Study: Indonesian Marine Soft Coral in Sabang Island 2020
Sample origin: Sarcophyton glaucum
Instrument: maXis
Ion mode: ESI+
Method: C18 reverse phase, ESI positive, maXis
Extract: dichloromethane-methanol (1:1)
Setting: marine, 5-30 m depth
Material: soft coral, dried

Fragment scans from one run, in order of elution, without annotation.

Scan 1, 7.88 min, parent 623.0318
269.9243/0.042
289.9330/0.050
331.9455/0.124
333.9415/0.046
351.9524/0.071
353.9484/0.047
393.9648/0.198
413.9721/0.115
415.9662/0.102
455.9825/0.154
457.9806/0.046
475.9906/0.204
477.9859/0.327
540.0042/0.856
541.0068/0.090
558.0151/0.300
621.3914/0.056
623.0315/1.000

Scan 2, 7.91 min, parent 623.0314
289.9315/0.044
290.9168/0.035
331.9434/0.091
351.9536/0.060
353.9484/0.043
393.9641/0.175
413.9725/0.118
415.9667/0.103
455.9842/0.156
457.9782/0.048
475.9907/0.173
477.9854/0.328
478.9832/0.038
540.0045/0.832
541.0074/0.085
558.0146/0.266
623.0322/1.000

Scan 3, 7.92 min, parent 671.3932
202.0429/0.282
257.0664/0.322
262.2388/0.294
311.1528/0.550
339.1483/0.802
339.1841/0.826
340.1929/0.231
341.1995/0.219
354.1701/0.518
355.1795/1.000
356.1852/0.374
357.1951/0.591
371.1758/0.583
528.5107/0.615
529.5146/0.267
546.5235/0.660
669.4031/0.262
671.3950/0.606

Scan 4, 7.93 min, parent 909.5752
184.0556/0.018
441.2207/0.034
459.3054/0.206
460.3045/0.060
473.2442/0.033
501.2431/0.066
502.2452/0.015
653.3162/0.013
654.3271/0.012
849.5511/0.070
850.5588/0.047
851.5577/0.037
852.5676/0.017
891.5735/0.014
905.5273/0.083
906.5327/0.158
907.5362/0.063
909.5750/1.000

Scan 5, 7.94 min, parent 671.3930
202.0428/0.471
257.0656/0.401
262.2414/0.453
311.1512/0.622
323.1879/0.372
339.1475/0.661
339.1835/1.000
340.1909/0.338
354.1711/0.439
355.1784/0.777
356.1852/0.364
357.1956/0.498
371.1750/0.687
528.5123/0.667
529.5157/0.258
546.5234/0.725
547.5246/0.326
669.4132/0.255

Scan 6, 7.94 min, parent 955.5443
339.1894/0.007
517.2820/0.010
639.4081/0.007
679.3298/0.085
680.3347/0.036
793.4956/0.009
794.4928/0.006
955.5435/1.000

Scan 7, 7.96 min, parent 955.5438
333.2352/0.005
347.0909/0.006
517.2722/0.007
679.3315/0.113
680.3356/0.042
681.3399/0.011
793.4876/0.012
794.4953/0.010
955.5439/1.000

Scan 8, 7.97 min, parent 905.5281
184.0555/0.016
313.2629/0.018
323.2130/0.007
425.3564/0.007
538.5147/0.007
541.3707/0.008
561.4524/0.021
562.4595/0.007
653.3163/0.056
654.3214/0.019
655.3309/0.035
656.3344/0.011
657.3450/0.014
743.4741/0.015
851.5666/0.007
902.5903/0.010
902.6656/0.007
905.5278/1.000

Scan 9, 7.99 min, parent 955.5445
347.0858/0.007
405.1302/0.006
541.3675/0.007
653.3153/0.030
654.3193/0.016
679.3331/0.074
680.3365/0.026
681.3402/0.007
705.3477/0.014
793.5001/0.012
794.4943/0.009
955.5436/1.000

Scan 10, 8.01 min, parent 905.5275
104.0798/0.068
109.0419/0.045
184.0549/0.107
211.1285/0.051
451.2542/0.048
538.5136/0.102
541.3741/0.110
542.3746/0.074
587.5561/0.090
653.3140/0.051
657.3512/0.047
739.4439/0.055
851.5667/0.061
901.5645/0.048
902.5930/0.087
903.5431/0.048
903.6456/0.053
905.5288/1.000

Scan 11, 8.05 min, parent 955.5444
161.1116/0.013
213.1491/0.015
331.2204/0.021
355.1794/0.013
359.2571/0.015
491.2561/0.014
541.3705/0.067
542.3798/0.020
639.4155/0.014
653.3180/0.091
654.3193/0.020
679.3265/0.015
705.3475/0.027
706.3466/0.016
777.4921/0.012
794.4855/0.012
953.5750/0.015
955.5443/1.000

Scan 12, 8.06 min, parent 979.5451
405.1283/0.012
515.2604/0.010
541.3764/0.008
677.3163/0.055
678.3214/0.018
679.3289/0.007
705.3477/0.053
706.3566/0.014
817.4932/0.011
818.5019/0.009
976.6404/0.006
977.6333/0.008
979.5433/1.000

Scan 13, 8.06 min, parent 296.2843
69.0392/0.040
70.0335/0.050
82.0366/0.041
86.0322/0.204
94.0380/0.044
95.0589/0.058
96.0540/0.139
105.0436/0.059
133.0774/0.052
149.0768/0.045
155.0643/0.092
159.0985/0.043
175.0917/0.045
183.0976/0.054
254.2679/0.066
268.2900/0.109
278.2714/0.064
296.2838/1.000

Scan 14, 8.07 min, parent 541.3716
104.0849/0.016
119.0604/0.021
125.0368/0.013
143.0617/0.013
184.0585/0.014
219.1254/0.015
235.1156/0.016
250.1433/0.017
256.2537/0.013
282.2644/0.012
311.2848/0.012
327.2195/0.066
403.2513/0.018
481.3413/0.014
538.3541/0.028
538.4759/0.023
539.3450/0.031
541.3735/1.000

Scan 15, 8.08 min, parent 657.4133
85.0007/0.156
325.2018/0.112
339.1859/0.555
340.1905/0.215
341.2008/0.469
343.2161/0.248
355.1812/0.939
356.1837/0.265
357.1947/0.254
371.1756/0.258
373.1915/0.126
516.5123/0.103
534.5225/0.134
654.4181/0.195
654.5663/0.435
655.3997/1.000
655.5704/0.240
657.4124/0.725

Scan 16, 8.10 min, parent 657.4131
337.1677/0.077
339.1844/0.411
340.1904/0.172
341.2003/0.479
342.2050/0.117
343.2159/0.170
355.1800/1.000
356.1847/0.273
357.1964/0.233
371.1760/0.165
373.1898/0.147
516.5120/0.152
534.5214/0.146
654.4172/0.104
654.5670/0.420
655.4007/0.937
655.5691/0.189
657.4112/0.681

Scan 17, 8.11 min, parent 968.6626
104.0818/0.086
132.0789/0.047
314.0909/0.064
355.1829/0.023
451.2549/0.017
544.3615/0.542
545.3642/0.221
546.3718/0.056
562.3732/0.181
563.3790/0.089
564.3738/0.019
688.3099/0.017
966.6233/0.017
968.6628/1.000

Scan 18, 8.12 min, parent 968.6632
104.0816/0.077
132.0802/0.049
314.0909/0.109
544.3615/0.657
545.3635/0.249
546.3660/0.054
562.3704/0.203
563.3765/0.068
655.3919/0.023
968.6635/1.000

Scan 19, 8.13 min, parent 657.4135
278.2719/0.166
310.1796/0.173
327.2230/0.171
339.1844/0.653
340.1899/0.187
341.2003/0.956
342.2053/0.203
343.2150/0.320
355.1797/0.877
356.1837/0.337
357.1951/0.440
371.1760/0.255
373.1933/0.172
534.5193/0.207
654.5689/0.583
655.3978/1.000
655.5681/0.352
657.4108/0.843

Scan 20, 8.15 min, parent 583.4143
119.0614/0.764
121.0770/0.694
133.0789/0.654
135.0942/0.487
143.0641/0.628
145.0791/0.665
147.0953/0.498
157.0816/1.000
159.0964/0.520
161.1132/0.627
169.0823/0.640
171.0972/0.775
173.1136/0.679
183.0986/0.608
185.1134/0.511
195.0986/0.482
199.1314/0.582
209.1163/0.910

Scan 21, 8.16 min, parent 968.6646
104.0810/0.076
132.0802/0.052
309.2338/0.046
314.0895/0.077
333.2350/0.039
544.3619/0.606
545.3664/0.228
546.3687/0.050
562.3733/0.220
563.3773/0.083
968.6648/1.000

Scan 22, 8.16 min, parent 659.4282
325.2052/0.122
327.2190/0.106
339.1853/0.705
340.1900/0.339
341.2007/0.469
342.2321/0.129
343.2165/0.386
344.2178/0.124
355.1805/0.548
356.1859/0.249
357.1960/0.398
371.1764/0.247
373.1927/0.294
516.5114/0.135
534.5212/0.171
656.4058/0.152
657.4125/0.886
659.4279/1.000

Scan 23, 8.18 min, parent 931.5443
184.0555/0.006
333.2346/0.011
493.2726/0.007
566.5497/0.019
567.5544/0.006
655.3333/0.055
656.3346/0.022
679.3334/0.066
680.3390/0.016
765.4614/0.007
769.4830/0.011
770.4955/0.005
928.6533/0.006
931.5439/1.000

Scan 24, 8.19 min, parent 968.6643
104.0810/0.056
132.0797/0.042
259.1928/0.022
309.2335/0.027
314.0897/0.091
333.2339/0.033
544.3621/0.593
545.3640/0.200
546.3707/0.047
562.3751/0.204
563.3760/0.090
585.4467/0.019
765.4539/0.020
968.6638/1.000

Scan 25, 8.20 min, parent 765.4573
184.0559/0.720
185.0587/0.035
489.2421/0.148
490.2458/0.051
517.2747/0.122
518.2782/0.032
765.4570/1.000

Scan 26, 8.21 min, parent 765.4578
184.0555/1.000
185.0582/0.037
489.2427/0.105
490.2473/0.045
517.2761/0.088
765.4572/0.632

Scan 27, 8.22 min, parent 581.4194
107.0603/0.375
119.0636/0.460
121.0780/0.367
133.0791/0.672
135.0944/0.382
143.0630/0.499
145.0803/0.662
157.0818/1.000
171.0991/0.554
173.1148/0.579
183.0986/0.569
185.1141/0.352
191.1267/0.342
195.0997/0.447
199.1325/0.397
209.1175/0.533
305.2043/0.477
581.4202/0.622

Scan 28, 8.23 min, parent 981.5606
347.0886/0.005
517.2750/0.006
544.3698/0.005
679.3273/0.078
680.3341/0.031
681.3414/0.007
705.3474/0.037
706.3538/0.012
819.5062/0.014
820.5131/0.007
978.6474/0.006
979.6238/0.008
981.5601/1.000

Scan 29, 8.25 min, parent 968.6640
104.0812/0.058
132.0796/0.048
314.0907/0.082
544.3614/0.637
545.3643/0.216
546.3670/0.047
562.3733/0.210
563.3773/0.084
968.6636/1.000

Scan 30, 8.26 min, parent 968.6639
104.0817/0.048
132.0792/0.027
314.0894/0.119
544.3624/0.686
545.3643/0.241
546.3721/0.035
562.3730/0.199
563.3784/0.077
968.6633/1.000
